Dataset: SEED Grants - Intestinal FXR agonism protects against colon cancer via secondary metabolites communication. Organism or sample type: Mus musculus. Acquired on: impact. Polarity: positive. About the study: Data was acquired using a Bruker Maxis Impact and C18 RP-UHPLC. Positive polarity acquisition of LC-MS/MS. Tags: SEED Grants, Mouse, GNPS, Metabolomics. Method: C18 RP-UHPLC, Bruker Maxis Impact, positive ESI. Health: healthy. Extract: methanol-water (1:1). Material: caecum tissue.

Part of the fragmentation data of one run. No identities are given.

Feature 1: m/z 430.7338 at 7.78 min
Mass	relative abundance
211.1336	100
235.0975	51
212.1382	17
210.1279	8
236.1006	8
234.0909	6
345.1698	5
207.1037	4
237.1132	3

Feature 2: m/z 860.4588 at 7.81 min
Mass	relative abundance
211.1337	100
212.1373	16
210.1272	10
587.3237	6

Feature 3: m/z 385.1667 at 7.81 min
Mass	relative abundance
140.9849	100
189.0040	75
153.9929	57
166.9976	53
191.0019	52
154.9996	50
209.0113	46
174.9910	38
169.0142	34
186.9897	31
175.0095	31
170.9942	29
157.0164	27
142.9808	26
168.9929	26
128.9844	25
182.9950	25
180.9787	25
158.9913	24
181.0163	24
152.9875	23
185.0107	23
153.0215	22
131.0004	22
215.0170	22
178.9929	21
183.0271	21
213.0076	19
155.9874	19
146.9913	19
192.9961	18
134.9935	18
211.0183	18
219.0217	18
198.0159	17
198.9921	17

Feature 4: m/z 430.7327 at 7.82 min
Mass	relative abundance
211.1336	100
235.0988	54
210.1279	25
212.1392	16
345.1701	14
197.1179	8
236.0982	7
209.1175	7
169.0819	6
237.1101	6
234.0965	6
147.1202	5
131.0856	5
105.0715	5
168.0895	5
346.1723	5
187.1535	4
213.1461	4
344.1588	4
285.1696	4
173.1292	4
181.0267	4
140.9870	4
366.7344	4
151.0733	4
418.2383	4
196.1139	4
163.0760	3
119.0908	3
237.0763	3
208.9907	3
161.1380	3
198.1201	3
203.1083	3
347.1724	3
81.0679	3

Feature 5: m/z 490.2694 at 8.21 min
Mass	relative abundance
211.1338	100
353.7015	16
212.1371	13
210.1273	11
354.2030	7
436.2495	6
197.1189	6
412.1775	5
437.2525	4

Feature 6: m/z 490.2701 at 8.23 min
Mass	relative abundance
211.1336	100
353.7011	15
212.1373	12
210.1271	12
197.1174	7
436.2513	6
354.2034	5
274.1417	3
412.1736	3

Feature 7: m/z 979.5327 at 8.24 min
Mass	relative abundance
211.1336	100
706.3955	28
210.1270	17
212.1363	16
707.3998	13
705.3959	11
708.4010	4
979.5291	4

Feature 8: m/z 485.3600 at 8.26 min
Mass	relative abundance
485.3590	100
197.1173	27
211.1340	21
187.0367	13
196.1131	7
432.1856	6
275.1442	6
317.0414	6
435.2351	6
231.0609	6
105.0710	6
245.0576	6
180.9909	5
199.0241	5
175.0712	5
189.1647	5
174.9894	5
334.2549	5
483.3201	5
156.0764	5
196.1412	5
301.0346	5
215.1370	5
217.2342	5
166.9843	5
203.1775	5
257.0642	5
257.1584	5
288.2110	5
432.3697	5
85.0257	5
483.2594	5
259.1986	5
212.1047	4
199.1474	4
383.2354	4

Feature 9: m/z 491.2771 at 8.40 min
Mass	relative abundance
211.1344	100
210.1242	19
212.1365	16
197.1203	7
195.1042	4

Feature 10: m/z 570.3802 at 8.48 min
Mass	relative abundance
211.1345	100
197.1180	60
570.3806	38
212.1379	24
210.1262	15
198.1227	13
196.1109	10

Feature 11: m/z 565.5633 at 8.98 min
Mass	relative abundance
310.3115	100
282.2805	99
283.2797	24
327.3364	22
299.3020	17
281.2957	14
311.3120	12
309.3255	9
219.1026	7
211.1395	7
225.0370	7
312.3147	7
328.3375	7
506.2214	6
228.9742	6
133.9703	6
143.0083	6
236.0503	6
266.8341	6
176.0634	6
217.1950	6
178.9891	5
327.7270	5
191.8704	5
418.0567	5
177.0554	5
439.4026	5
514.4603	5

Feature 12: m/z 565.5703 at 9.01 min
Mass	relative abundance
310.3080	100
282.2795	79
283.2812	23
281.2945	20
311.3140	18
299.3087	18
309.3236	14
231.1701	9
235.8748	6
249.0448	6
203.8688	6
255.0721	6
288.1911	6
328.3373	6
327.3427	5
271.8978	5
139.0070	5
415.2354	5
163.1443	5
133.1026	5
173.0818	5
563.3954	5
123.1177	5
324.2328	5
394.3156	5
421.7768	5
519.3776	5

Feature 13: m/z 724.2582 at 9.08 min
Mass	relative abundance
683.2330	100
685.2290	43
684.2332	43
686.2376	9
667.2079	7
627.1708	4
349.0615	3
687.2421	3

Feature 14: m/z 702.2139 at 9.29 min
Mass	relative abundance
355.0696	100
299.0623	63
359.0286	49
223.0627	39
356.0722	27
429.0874	25
225.0428	24
285.0090	21
371.1013	20
357.0671	17
300.0613	17
167.0544	15
360.0330	15
224.0616	14
373.0821	14
303.0207	12
341.0157	12
281.0487	10
226.0456	10
430.0793	10
445.1174	10
267.0025	9
301.0586	9
184.0723	8
361.0293	7
372.1008	6
342.0216	5
297.0818	5
149.0478	5
286.0114	4
431.0933	4
239.0959	4
177.0676	3
375.0986	3
250.8795	3
110.1063	3

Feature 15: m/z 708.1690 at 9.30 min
Mass	relative abundance
708.1693	100
184.0757	19
357.0654	18
301.0622	12
358.0734	11
356.0703	10
287.0040	8
355.0735	7
300.0679	7
303.0534	7
303.0250	7
305.0158	6
359.0306	6
359.0701	6
362.0300	6
355.1266	6
373.1056	5
507.8969	5
169.0656	5
472.7336	5
286.0042	5
225.0639	4
197.1202	4
338.0420	4
288.0075	4
263.0394	4
431.0968	4
628.4935	4
462.2728	4
167.0513	4
405.0194	4
116.0456	4
430.1083	4
237.0749	4
279.2382	4
499.8265	4

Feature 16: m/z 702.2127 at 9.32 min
Mass	relative abundance
355.0687	100
359.0274	82
223.0618	56
299.0625	54
285.0105	44
225.0413	42
356.0722	36
371.1006	35
300.0653	35
357.0644	27
341.0191	19
360.0306	18
281.0525	18
167.0563	17
303.0202	16
429.0837	16
373.0847	13
266.9986	11
342.0163	11
297.0811	11
361.0222	10
286.0115	10
169.0526	9
301.0559	9
446.1228	9
149.0488	9
372.0949	9
224.0692	8
227.0242	8
430.0872	7
687.3855	7
339.2782	6
184.0712	6
168.0539	6
445.1163	6
158.1000	6

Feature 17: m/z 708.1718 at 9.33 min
Mass	relative abundance
708.1705	100
184.0720	71
357.0653	27
211.1323	20
359.0626	19
299.0609	19
184.8975	18
126.0605	18
356.0690	17
301.0558	16
149.9589	16
173.0763	15
414.8002	15
281.8440	14
689.0919	14
239.0937	14
199.9418	13
445.0272	13
191.1445	13
297.0819	13
317.7334	13
368.6748	13
378.0739	12
188.0251	12
225.0685	12
341.3065	12
288.0210	12
298.0869	12
247.1110	12
175.1488	12
221.0308	12
302.0624	12
184.1079	11
224.0603	11
321.0428	11
361.0657	11

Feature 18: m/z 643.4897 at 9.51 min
Mass	relative abundance
643.4884	100
207.1334	15
641.4830	14
350.2451	11
299.1349	10
241.0630	7
216.9202	7
183.0961	7
291.0746	7
355.0825	7
121.1004	7
140.0649	7
640.9335	6
422.0089	6
563.3824	6
169.0976	6
209.1200	6
173.1299	6
180.8701	5
308.1953	5
184.1395	5
332.2389	5
221.1522	5
160.1175	5
286.8838	5
641.5878	5
233.1642	5
319.9254	5
321.2121	5
609.4130	5
190.0080	5
206.8985	5
312.3223	5
444.7260	5
284.8144	5
562.4395	5

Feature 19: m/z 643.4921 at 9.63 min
Mass	relative abundance
641.4703	100
643.4909	49
623.6157	10
264.2722	8
624.6275	8
282.2806	8
330.0766	8
185.1311	8
81.0614	8
333.2322	7
298.0241	7
96.0136	7
175.1462	7
321.0092	7
300.0602	7
627.9984	7
195.0996	7
482.2798	7
641.6808	7
275.9561	7
402.7236	6
628.0892	6
137.1306	6
171.1131	6
565.3271	6
406.3790	6
422.2371	6
259.1701	6
352.8047	6
521.4318	6
275.2407	6
295.1170	6
523.2415	6
235.1481	5
293.2400	5
268.9826	5

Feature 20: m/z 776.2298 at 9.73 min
Mass	relative abundance
355.0694	100
223.0637	55
356.0702	51
359.0282	42
299.0585	37
360.0255	28
429.0864	25
357.0706	24
371.1002	24
445.1208	20
300.0594	17
281.0525	14
341.0275	12
373.0837	12
283.0334	11
297.0857	10
225.0532	9
361.0336	9
375.0784	9
372.1024	9
149.0428	9
150.0617	8
374.0857	8
301.0705	8
327.9636	8
287.0049	8
224.0637	8
184.0743	7
298.0822	7
446.1257	7
298.2369	6
503.1067	6
384.2962	6
226.0463	6
641.4792	5
118.0421	5

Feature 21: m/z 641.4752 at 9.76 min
Mass	relative abundance
641.4761	100
261.1467	14
622.6221	12
190.1605	10
147.1150	9
639.4582	9
189.1652	9
427.3878	9
300.3062	9
284.8125	8
319.2649	8
613.2190	8
184.8869	8
355.0550	8
262.2599	7
285.8168	7
175.1058	7
321.3252	7
255.1784	6
188.0500	6
544.8979	6
638.4986	6
275.1326	6
191.0240	6
148.1283	6
282.2771	6
209.9720	6
219.2213	6
477.2662	6
133.1002	6
239.2033	6
541.3729	6
639.3317	6
277.1349	6
299.0689	6
161.1341	5

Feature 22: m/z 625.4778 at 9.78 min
Mass	relative abundance
622.0270	100
623.0313	52
540.0067	18
477.9896	7
558.0161	6
625.4833	6
475.9923	5
541.0062	4
393.9731	4
478.9864	3
455.9940	3

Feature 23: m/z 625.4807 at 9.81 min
Mass	relative abundance
622.0289	100
623.0323	47
540.0078	14
625.4775	8
558.0145	6
393.9733	6
477.9902	5
475.9977	4
415.9724	3
541.0056	3
455.9864	3

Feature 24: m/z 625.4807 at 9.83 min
Mass	relative abundance
622.0291	100
623.0298	52
540.0068	15
625.4822	8
477.9880	6
393.9692	6
541.0099	5
558.0173	4
623.4641	4
331.9527	3

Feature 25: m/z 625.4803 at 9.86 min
Mass	relative abundance
622.0273	100
623.0312	49
540.0062	17
625.4802	12
541.0089	10
477.9901	8
558.0201	5
475.9935	4
623.4623	4
393.9688	3
559.0169	3

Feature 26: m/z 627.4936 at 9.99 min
Mass	relative abundance
627.4948	100
625.4784	90
332.2311	18
334.2455	17
624.0322	11
366.2338	9
625.0390	8
181.0784	8
333.2342	7
233.1497	6
259.2044	6
624.4792	6
302.1933	5
249.1493	5
275.2400	5
179.1062	5
175.1129	5
418.3308	5
189.1190	5
317.2503	5
180.1208	5
356.1045	5
303.2002	4
159.1094	4
329.3169	4
131.0849	4
204.1475	4
215.0084	4
204.9987	4
625.1724	4
173.0908	4
191.1439	4
225.0371	4
294.1424	4
395.9778	4
96.0156	4

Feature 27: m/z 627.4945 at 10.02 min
Mass	relative abundance
627.4919	100
625.4749	77
332.2343	13
219.1430	12
625.0227	10
202.8975	9
233.1521	9
224.0611	8
193.1189	8
259.2051	8
190.9026	8
624.0325	7
203.1015	6
371.2325	6
281.0458	6
249.1456	5
266.9952	5
334.2397	5
317.2512	5
289.1761	5
395.9713	5
623.9746	5
328.9412	5
366.2406	5
205.1577	4
348.2155	4
624.4730	4
367.2388	4
303.1889	4
208.1019	4
588.5156	4
128.9630	4
180.0708	4
210.1292	4
308.2079	4
587.5144	4

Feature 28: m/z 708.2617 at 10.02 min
Mass	relative abundance
667.2360	100
669.2323	54
668.2356	42
670.2366	20
667.7380	13
651.2065	11
668.7361	10
687.2444	7
653.2023	7
671.2207	7
435.1234	6
685.2562	6
686.2493	5
333.0678	3

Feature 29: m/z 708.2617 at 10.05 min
Mass	relative abundance
667.2340	100
669.2355	48
668.2370	41
651.2036	21
670.2254	18
667.2968	15
653.2112	12
333.0663	10
284.8116	9
383.0874	7
611.1662	7
210.0516	7
467.3277	6
436.2267	6
688.2496	6
192.0141	6
435.1171	6
648.7814	6
307.1267	6
335.0810	6
206.1012	6
685.2337	6
686.2616	6
652.2137	6
377.0614	6
439.1196	6
623.2672	5
201.0568	5
121.0988	5
185.0329	5
433.1175	5
219.1835	5
279.1172	5
317.0329	5
402.8773	5
537.0991	5

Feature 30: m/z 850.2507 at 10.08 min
Mass	relative abundance
355.0693	100
299.0619	42
359.0277	42
371.1014	35
285.0089	29
223.0653	25
356.0731	25
429.0865	21
373.0849	17
281.0510	16
300.0629	11
430.0863	11
357.0697	11
372.1018	10
415.0391	8
167.0561	8
267.0014	8
360.0327	7
341.0169	7
445.1175	7
225.0439	6
361.0237	6
297.0816	6
374.0949	5
301.0556	5
303.0228	5
358.0689	4
286.0141	4
416.0418	4
298.0849	4
375.0781	4
239.0953	4
504.1063	4
446.1157	3

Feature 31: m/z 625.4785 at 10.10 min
Mass	relative abundance
622.0299	100
623.0330	47
625.4792	25
540.0046	12
475.9915	6
541.0098	6
558.0117	5
393.9706	4
233.1525	3
455.9865	3
477.9876	3

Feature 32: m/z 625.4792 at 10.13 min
Mass	relative abundance
622.0295	100
623.0317	67
625.4802	33
540.0048	14
541.0020	6
558.0108	5
477.9863	4
475.9867	4
261.1463	4
455.9853	4
559.0174	3
353.9578	3

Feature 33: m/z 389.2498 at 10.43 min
Mass	relative abundance
389.2519	100
387.2681	23
387.2377	22
283.1495	7
162.9964	5
314.0294	5
349.2070	5
178.8960	5
364.1451	5

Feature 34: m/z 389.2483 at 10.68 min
Mass	relative abundance
389.2478	100
387.2366	29
162.0474	10
161.0460	7
175.0370	6
169.9534	6
355.9411	6
173.0222	5
219.1248	5

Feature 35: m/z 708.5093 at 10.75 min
Mass	relative abundance
495.2639	100
551.3288	87
607.3885	71
663.4515	55
496.2668	35
552.3288	34
664.4528	34
608.3931	32
439.2039	23
553.3353	8
440.2007	5
383.1393	4
497.2716	4
708.5124	3

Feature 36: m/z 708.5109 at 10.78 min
Mass	relative abundance
495.2664	100
551.3273	90
607.3890	74
663.4521	47
496.2720	30
552.3309	28
608.3953	27
664.4581	25
439.2024	24
553.3365	8
609.3968	5
666.4719	5
497.2717	4
665.4578	4
440.2032	3

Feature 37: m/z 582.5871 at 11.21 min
Mass	relative abundance
282.2773	100
299.3053	49
283.2846	21
281.2991	16
538.5250	12
300.3093	12
537.5333	10
176.0666	7
188.0772	6
181.0424	6
417.1632	6
300.2858	6
247.0586	6
235.0282	5
556.2479	5
164.9196	5
476.3029	5

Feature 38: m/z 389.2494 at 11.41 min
Mass	relative abundance
389.2507	100
387.2379	16
184.8875	11
192.0991	7
170.0364	7
208.0035	7
162.9960	7
174.0665	6
347.1741	6
341.2222	6
173.0788	5

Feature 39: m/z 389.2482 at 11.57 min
Mass	relative abundance
389.2508	100
387.2325	30
185.1026	7
135.0043	6
227.9321	5
158.0202	5
295.0578	5
332.2627	5
209.0866	5
288.1442	5

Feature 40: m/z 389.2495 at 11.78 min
Mass	relative abundance
389.2501	100
387.2725	21
387.2334	19
387.1868	10
162.0498	8
263.0559	7
163.1417	6
254.1607	6
387.3560	6
210.0595	5
190.0189	5
193.1483	5
